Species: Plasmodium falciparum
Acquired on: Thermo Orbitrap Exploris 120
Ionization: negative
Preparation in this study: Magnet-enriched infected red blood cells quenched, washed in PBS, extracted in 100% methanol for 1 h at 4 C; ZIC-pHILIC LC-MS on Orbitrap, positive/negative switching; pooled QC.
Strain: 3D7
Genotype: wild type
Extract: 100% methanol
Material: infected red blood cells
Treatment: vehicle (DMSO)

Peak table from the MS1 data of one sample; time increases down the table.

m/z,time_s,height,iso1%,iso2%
82.030,1080,7.2e4,-,-
285.207,1080,6.8e4,-,-
341.281,1081,1.7e5,-,-
235.170,1081,1.6e5,-,-
253.145,1081,1.4e5,-,-
516.304,1081,1.0e5,-,-
517.333,1081,8.3e4,-,-
633.176,1082,1.4e5,-,-
93.001,1082,1.3e5,-,-
499.204,1083,1.5e5,-,-
227.166,1083,1.4e5,-,-
313.238,1083,1.4e5,-,-
239.067,1083,1.4e5,-,-
225.153,1083,1.3e5,-,-
579.241,1083,1.1e5,-,-
74.991,1083,1.1e5,-,-
749.489,1083,1.1e5,-,-
463.249,1083,8.4e4,-,-
81.170,1084,5.8e5,-,-
243.197,1084,2.0e5,-,-
375.161,1084,1.6e5,-,-
137.024,1084,1.6e5,-,-
967.672,1084,8.5e4,-,-
278.140,1084,7.9e4,-,-
138.020,1085,5.0e5,-,-
168.030,1085,2.4e5,-,-
267.109,1085,2.4e5,-,-
551.285,1085,1.6e5,-,-
81.281,1085,1.1e5,-,-
207.150,1085,9.6e4,-,-
293.207,1086,5.0e5,-,-
373.275,1086,1.8e5,-,-
773.574,1086,1.3e5,-,-
270.215,1086,1.1e5,-,-
230.155,1087,4.1e5,-,-
297.153,1087,3.6e5,-,-
292.192,1087,3.2e5,-,-
532.387,1087,2.8e5,-,-
299.202,1087,2.2e5,-,-
286.177,1087,2.1e5,-,-
481.332,1087,1.8e5,-,-
301.217,1087,1.4e5,-,-
274.181,1087,1.3e5,-,-
381.203,1088,5.5e5,33,-
569.392,1088,3.9e5,-,-
291.189,1088,3.3e5,-,-
760.556,1088,2.3e5,-,-
421.226,1088,2.3e5,-,-
248.080,1088,2.2e5,-,-
321.211,1088,2.2e5,-,-
215.837,1088,1.8e5,-,-
692.461,1088,1.3e5,-,-
300.262,1088,1.0e5,-,-
662.417,1088,9.8e4,-,-
189.132,1088,7.8e5,-,-
297.243,1088,6.1e5,-,-
339.184,1088,4.6e5,-,-
253.217,1088,3.7e5,-,-
291.211,1088,3.1e5,-,-
291.164,1088,2.8e5,-,-
233.155,1088,2.8e5,-,-
397.227,1088,2.6e5,-,-
196.984,1088,2.6e5,-,-
226.158,1088,2.3e5,-,-
733.523,1088,2.1e5,-,-
289.184,1088,1.8e5,-,-
669.477,1088,1.8e5,-,-
312.172,1088,1.5e5,-,-
337.206,1088,1.0e5,-,-
241.217,1089,8.0e5,-,-
213.186,1089,5.7e5,-,-
269.212,1089,5.3e5,-,-
738.514,1089,4.6e5,-,-
555.376,1089,3.6e5,-,-
227.208,1089,3.2e5,-,-
451.830,1089,2.7e5,-,-
137.941,1089,2.1e5,-,-
502.288,1089,2.1e5,-,-
367.216,1089,1.8e5,-,-
283.228,1089,1.8e5,-,-
257.212,1089,1.6e5,-,-
584.399,1089,1.5e5,-,-
101.061,1089,1.5e5,-,-
275.169,1089,1.3e5,-,-
263.129,1090,7.4e5,-,-
271.228,1090,6.8e5,-,-
135.945,1090,6.1e5,-,-
79.957,1090,4.5e5,-,-
496.307,1090,3.7e5,46,-
691.458,1090,3.6e5,-,-
625.419,1090,3.2e5,29,-
695.508,1090,3.1e5,49,-
307.195,1090,2.8e5,-,-
570.383,1090,2.5e5,-,-
943.652,1090,2.4e5,-,-
307.142,1090,2.2e5,-,-
84.285,1090,2.1e5,-,-
257.035,1090,2.0e5,-,-
570.395,1090,1.8e5,-,-
194.131,1090,1.5e5,-,-
